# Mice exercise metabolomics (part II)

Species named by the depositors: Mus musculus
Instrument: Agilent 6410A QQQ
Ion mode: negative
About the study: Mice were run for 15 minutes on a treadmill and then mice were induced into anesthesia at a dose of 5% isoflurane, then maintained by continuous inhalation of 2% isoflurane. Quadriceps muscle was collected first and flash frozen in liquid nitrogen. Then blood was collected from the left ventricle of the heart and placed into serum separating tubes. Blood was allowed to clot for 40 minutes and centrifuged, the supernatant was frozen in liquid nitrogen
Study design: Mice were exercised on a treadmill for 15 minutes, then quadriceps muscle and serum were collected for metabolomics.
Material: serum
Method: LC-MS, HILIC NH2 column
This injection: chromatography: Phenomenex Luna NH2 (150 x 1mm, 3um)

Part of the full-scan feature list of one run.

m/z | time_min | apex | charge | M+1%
160.844 | 33.79 | 1.0e3 | - | -
327.020 | 33.79 | 9.0e2 | - | -
121.030 | 33.81 | 9.4e2 | - | -
196.905 | 33.81 | 8.7e2 | - | -
329.092 | 33.81 | 8.3e2 | - | -
160.846 | 33.83 | 9.8e2 | - | -
286.107 | 33.83 | 7.7e2 | - | -
214.914 | 33.84 | 8.5e2 | - | -
211.933 | 33.84 | 7.4e2 | - | -
274.051 | 33.86 | 1.3e3 | - | -
232.998 | 33.86 | 1.0e3 | - | -
287.915 | 33.88 | 1.3e3 | - | -
356.993 | 33.88 | 7.2e2 | - | -
265.152 | 33.89 | 1.0e3 | - | -
806.989 | 33.89 | 7.8e2 | - | -
330.084 | 33.91 | 7.3e2 | - | -
271.091 | 33.94 | 7.0e2 | - | -
241.221 | 33.96 | 9.0e2 | - | -
263.056 | 33.98 | 1.5e3 | - | -
314.907 | 33.98 | 1.2e3 | - | -
356.997 | 33.98 | 9.0e2 | - | -
198.956 | 33.98 | 6.9e2 | - | -
174.957 | 33.99 | 8.6e2 | - | -
280.987 | 33.99 | 8.2e2 | - | -
259.923 | 33.99 | 7.7e2 | - | -
136.938 | 34.01 | 1.0e3 | - | -
313.909 | 34.03 | 8.0e2 | - | -
326.028 | 34.03 | 7.5e2 | - | -
330.921 | 34.04 | 1.9e3 | - | -
332.919 | 34.04 | 8.9e2 | - | -
694.959 | 34.04 | 6.9e2 | - | -
241.217 | 34.06 | 9.4e2 | - | -
214.914 | 34.14 | 8.4e2 | - | -
345.091 | 34.16 | 1.1e3 | - | -
180.993 | 34.16 | 9.2e2 | - | -
199.804 | 34.18 | 1.0e3 | - | -
209.069 | 34.18 | 9.9e2 | - | -
304.061 | 34.18 | 6.8e2 | - | -
141.019 | 34.19 | 1.1e3 | - | -
388.821 | 34.19 | 7.2e2 | - | -
